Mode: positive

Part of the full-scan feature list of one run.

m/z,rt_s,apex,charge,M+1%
757.627,99,7.9e5,-,-
778.535,99,7.7e5,-,-
758.569,100,4.3e7,1,45
793.496,100,1.2e7,1,47
767.614,100,1.6e6,-,-
766.611,100,1.1e6,-,-
750.627,100,1.0e6,-,-
771.559,100,8.3e5,-,-
782.616,100,7.0e5,-,-
774.316,100,2.6e8,1,34
762.599,100,2.6e8,1,47
786.599,100,1.0e8,1,48
772.518,100,1.7e7,1,37
789.616,100,8.6e6,-,-
796.735,100,3.5e6,-,-
797.665,100,3.3e6,1,52
771.644,100,2.3e6,1,47
795.605,100,1.9e6,-,-
784.241,100,1.7e6,-,-
792.585,100,1.1e6,-,-
767.694,100,1.0e6,-,-
765.480,100,1.0e6,-,-
761.638,100,7.1e5,-,-
768.267,101,8.2e6,-,-
791.633,101,6.7e6,-,-
781.554,101,6.0e6,-,-
777.620,101,3.8e6,1,35
795.650,101,3.4e6,-,-
761.471,101,1.2e6,-,-
782.720,101,1.1e6,-,-
751.518,101,1.0e6,-,-
819.608,103,5.2e6,1,55
841.665,103,4.9e6,-,-
803.701,103,1.4e6,-,-
829.669,103,1.1e6,-,-
811.717,103,6.8e5,-,-
801.615,103,5.8e5,-,-
804.652,103,5.7e5,-,-
841.719,104,4.8e6,-,-
821.622,104,2.7e6,-,-
808.736,104,2.5e6,-,-
833.742,104,1.7e6,-,-
832.579,104,1.1e6,-,-
833.700,104,8.7e5,-,-
818.595,104,8.3e5,-,-
830.564,104,5.1e5,-,-
813.275,105,4.2e6,3,87
845.656,105,2.7e6,-,-
845.697,105,2.3e6,-,-
807.568,105,2.2e6,-,-
802.348,105,8.8e5,1,62
825.442,105,6.7e5,-,-
837.502,105,6.1e5,-,-
815.574,105,4.8e5,-,-
821.662,105,7.4e6,1,57
847.368,105,2.8e6,-,-
843.546,105,1.4e6,-,-
819.649,105,1.2e6,1,64
834.597,105,1.1e6,-,-
814.688,106,1.1e7,-,-
847.679,106,7.9e6,1,54
817.709,106,4.1e6,-,-
831.732,106,2.7e6,-,-
815.519,106,1.3e6,-,-
811.756,106,7.9e5,-,-
836.585,106,5.5e5,-,-
820.521,106,3.9e5,-,-
844.610,106,3.8e5,-,-
815.698,107,9.4e6,-,-
839.652,107,6.1e6,-,-
840.708,107,5.9e6,-,-
835.670,107,5.5e6,-,-
818.672,107,1.2e6,-,-
828.587,107,9.0e5,-,-
808.581,108,4.1e7,1,46
849.693,108,2.1e7,-,-
825.694,108,1.9e7,-,-
824.766,108,1.1e7,1,47
801.690,108,8.6e6,-,-
801.558,108,8.6e6,1,36
843.682,108,8.3e6,-,-
812.613,108,8.2e6,-,-
821.740,108,7.2e6,-,-
800.680,108,4.8e6,-,-
834.753,108,3.3e6,-,-
842.540,108,2.4e6,-,-
846.667,108,1.9e6,-,-
824.646,108,1.6e6,-,-
822.532,108,1.5e6,1,45
838.641,108,1.3e6,-,-
842.594,108,5.7e5,-,-
826.447,108,3.8e5,-,-
849.772,108,1.1e7,-,-
842.670,108,2.8e6,-,-
838.693,108,2.0e6,-,-
845.621,108,1.2e6,-,-
807.642,108,1.1e6,-,-
837.595,108,6.8e5,-,-
805.553,108,6.7e5,-,-
845.543,108,5.2e5,-,-
807.512,108,4.4e5,-,-
819.510,108,3.4e5,-,-
800.610,109,1.3e6,-,-
806.722,109,1.3e6,-,-
805.359,109,1.1e6,-,-
838.506,109,6.7e5,-,-
807.454,109,4.9e5,-,-
847.284,110,1.3e6,-,-
847.812,110,4.3e5,-,-
834.707,110,4.1e5,-,-
823.639,110,3.2e6,-,-
829.590,110,6.3e5,-,-
839.787,110,6.3e5,-,-
805.633,110,5.0e5,-,-
831.568,110,4.0e5,-,-
813.814,110,3.9e5,-,-
898.784,113,1.2e7,-,-
862.786,113,8.9e6,-,-
853.675,113,1.7e6,-,-
850.783,113,7.6e7,-,-
869.695,113,3.1e7,-,-
896.768,113,1.4e7,-,-
895.758,113,5.9e6,-,-
865.803,113,3.5e6,1,46
857.697,113,3.0e6,-,-
890.819,114,3.4e6,1,55
882.713,114,2.0e6,-,-
887.400,114,1.7e6,-,-
877.724,115,8.6e7,-,-
855.739,115,7.0e7,1,55
875.787,115,4.1e7,-,-
891.680,115,2.4e7,-,-
872.717,115,1.5e7,-,-
860.772,115,9.8e6,1,55
863.668,115,6.0e6,-,-
861.646,115,4.4e6,-,-
883.711,115,3.5e6,-,-
859.715,115,1.5e6,-,-
851.453,115,1.3e6,-,-
881.754,115,4.6e7,-,-
877.804,115,3.9e7,1,53
875.313,115,1.0e7,1,21
875.708,116,4.5e7,-,-
851.788,116,4.3e7,-,-
874.698,116,2.5e7,-,-
887.670,116,8.1e6,1,58
854.679,116,1.6e6,-,-
851.708,117,8.3e7,-,-
853.724,117,7.4e7,1,58
880.743,117,2.9e7,-,-
850.701,117,2.6e7,-,-
868.686,117,2.5e7,-,-
865.667,117,2.1e7,-,-
894.754,117,1.3e7,-,-
892.684,117,1.3e7,-,-
858.755,117,1.2e7,-,-
892.739,117,3.1e6,-,-
864.713,117,2.3e6,-,-
866.585,117,1.8e6,-,-
872.768,118,1.3e8,1,58
896.716,118,9.9e6,-,-
881.694,118,3.2e6,-,-
866.539,118,1.7e6,-,-
854.806,118,1.5e6,-,-
874.782,118,8.0e7,-,-
868.738,118,6.9e7,-,-
870.752,118,6.4e7,1,48
882.759,118,2.7e7,-,-
852.791,118,1.6e7,-,-
886.788,118,5.2e6,-,-
897.779,118,5.0e6,-,-
864.668,118,2.9e6,-,-
879.739,119,5.4e7,-,-
878.728,119,4.9e7,-,-
874.310,119,2.8e7,-,-
894.703,119,2.4e7,-,-
866.673,119,1.2e7,-,-
884.724,119,6.2e6,-,-
869.350,119,3.6e6,-,-
887.747,119,2.5e6,-,-
885.655,119,1.6e6,-,-
889.668,120,2.9e7,1,55
852.713,120,4.8e7,-,-
867.681,120,4.5e7,-,-
871.712,120,2.7e7,-,-
876.715,120,2.6e7,-,-
896.292,120,6.4e6,1,31
868.260,120,1.5e6,-,-
857.748,121,1.5e7,-,-
880.826,121,2.4e6,-,-
912.266,123,2.2e6,-,-
919.648,123,1.7e6,-,-
943.728,123,1.3e6,-,-
935.802,123,3.8e5,-,-
939.824,124,6.0e5,-,-
910.383,124,4.2e5,-,-
900.498,124,3.4e5,-,-
926.743,125,2.4e6,-,-
902.813,125,1.5e7,-,-
904.745,125,1.2e7,-,-
901.802,125,1.1e7,-,-
915.692,125,1.1e7,-,-
917.706,125,1.0e7,-,-
902.730,125,8.5e6,-,-
921.660,125,5.4e6,-,-
905.833,125,3.0e6,-,-
924.800,125,2.5e6,-,-
912.803,125,1.2e6,1,65
941.841,125,1.1e6,1,82
948.749,125,3.5e5,-,-
906.257,125,3.4e5,-,-
900.718,126,6.2e6,-,-
910.698,126,5.0e6,1,30
935.712,126,4.2e6,-,-
908.731,126,8.5e5,-,-
944.744,126,6.4e5,-,-
913.682,127,5.0e6,1,64
924.745,127,2.9e6,1,49
947.362,127,8.8e5,1,50
914.267,127,4.5e5,-,-
922.662,127,3.3e6,-,-
930.666,127,2.3e6,-,-
945.661,127,1.8e6,-,-
913.762,127,1.5e6,-,-
936.640,127,5.0e5,-,-
927.186,127,3.2e5,-,-
922.731,128,4.5e6,-,-
943.643,128,1.3e6,-,-
932.779,128,1.1e6,-,-
938.819,128,8.3e5,-,-
942.734,128,6.9e5,-,-
946.799,128,3.5e5,-,-
933.697,129,5.6e6,1,50
910.746,129,2.2e6,-,-
909.379,129,1.0e6,-,-
936.806,129,8.8e5,1,71
940.671,129,8.1e5,-,-
901.633,129,6.9e5,-,-
935.880,129,5.3e5,-,-
945.865,129,3.6e5,-,-
920.556,129,3.4e5,-,-
903.739,130,1.8e7,-,-
908.776,130,5.3e6,1,70
923.743,130,4.8e6,-,-
923.674,130,4.0e6,1,54
929.756,130,2.5e6,1,81
936.715,130,2.4e6,1,66
926.814,130,2.2e6,-,-
925.808,130,1.5e6,-,-
928.834,130,1.4e6,1,58
913.268,130,8.4e5,-,-
923.790,130,7.5e5,-,-
934.795,130,5.1e5,-,-
925.630,130,3.5e5,-,-
919.718,130,1.2e7,1,60
906.760,130,7.3e6,-,-
916.697,130,6.0e6,-,-
928.754,130,2.2e6,-,-
937.646,130,1.6e6,-,-
914.819,130,1.3e6,-,-
935.638,130,9.1e5,-,-
901.509,130,3.6e5,-,-
905.665,131,1.1e7,-,-
903.818,131,8.1e6,1,73
908.677,131,5.4e6,-,-
903.647,131,4.8e6,1,63
929.665,131,3.8e6,-,-
914.775,131,2.7e6,-,-
931.773,131,2.0e6,-,-
912.663,131,1.9e6,-,-
906.842,131,1.8e6,1,49
939.666,131,1.4e6,-,-
948.678,131,1.2e6,-,-
920.651,131,1.0e6,-,-
944.647,131,9.0e5,-,-
940.719,131,5.4e5,-,-
991.624,133,5.1e4,-,-
993.791,135,1.2e5,-,-
954.766,135,1.1e5,-,-
968.694,135,3.4e5,-,-
951.784,135,1.4e5,-,-
958.182,135,7.7e4,-,-
976.486,135,6.6e4,-,-
992.840,136,4.3e5,-,-
974.303,136,5.9e4,-,-
957.817,137,8.2e4,-,-
992.696,137,7.8e4,-,-
974.482,137,7.1e4,-,-
965.568,137,7.9e4,-,-
982.842,138,8.1e4,-,-
980.738,138,7.1e4,-,-
986.471,138,5.3e4,-,-
956.679,139,2.9e5,-,-
959.807,139,9.5e4,-,-
985.785,139,7.5e4,-,-
975.912,139,7.1e4,-,-
987.205,139,7.0e4,-,-
994.555,140,1.2e5,-,-
993.720,140,9.6e4,-,-
995.895,140,5.5e4,-,-
966.797,140,3.3e5,-,-
974.781,140,2.9e5,-,-
992.778,140,1.8e5,-,-
956.813,140,1.5e5,-,-
957.795,140,9.3e4,-,-
998.688,140,5.7e4,-,-
989.774,141,1.1e5,-,-
985.901,141,5.6e4,-,-
993.514,141,5.2e4,-,-
1029.717,147,6.8e4,-,-
1024.707,148,5.2e4,-,-
1117.571,163,1.6e5,-,-
1119.580,163,1.3e5,-,-
1121.999,163,8.1e4,-,-
1117.043,163,5.5e4,-,-
1100.619,164,3.7e5,-,-
1139.574,164,9.3e4,-,-
1126.631,164,8.4e4,-,-
1122.359,164,6.9e4,-,-
1137.370,164,6.0e4,-,-
1140.312,164,5.4e4,1,103
1102.598,165,5.0e5,1,88
1114.627,165,8.8e4,-,-
1100.747,165,7.9e4,-,-
1144.792,165,6.8e4,-,-
1139.029,165,6.2e4,-,-
1132.311,165,1.2e5,-,-
1135.614,165,6.2e4,-,-
1124.613,165,5.3e4,-,-
1142.358,165,5.2e4,1,113
1112.655,166,2.7e5,1,34
1129.311,166,2.1e5,-,-
1140.823,166,6.0e4,2,94
1130.852,166,5.1e4,-,-
1108.539,167,7.1e4,-,-
1120.583,167,5.9e4,-,-
1114.843,167,5.3e4,-,-
1111.998,167,8.7e4,-,-
1137.010,167,6.5e4,-,-
1133.310,167,6.4e4,3,142
1122.601,168,8.2e5,1,31
1101.745,168,7.3e4,-,-
1131.973,169,1.0e5,1,81
1144.372,169,7.7e4,-,-
1106.963,169,6.2e4,1,92
1126.993,169,5.7e4,-,-
1110.796,169,5.3e4,-,-
1122.849,169,5.0e4,-,-
1114.018,170,9.9e4,1,83
1148.380,170,6.4e4,-,-
1106.350,170,6.2e4,-,-
1105.611,170,5.3e4,-,-
1101.316,170,5.3e4,-,-
1116.639,170,7.2e4,-,-
1124.975,170,5.3e4,-,-
1143.791,171,7.8e4,-,-
1127.639,171,7.4e4,-,-
1107.522,171,6.8e4,-,-
1109.784,171,5.7e4,-,-
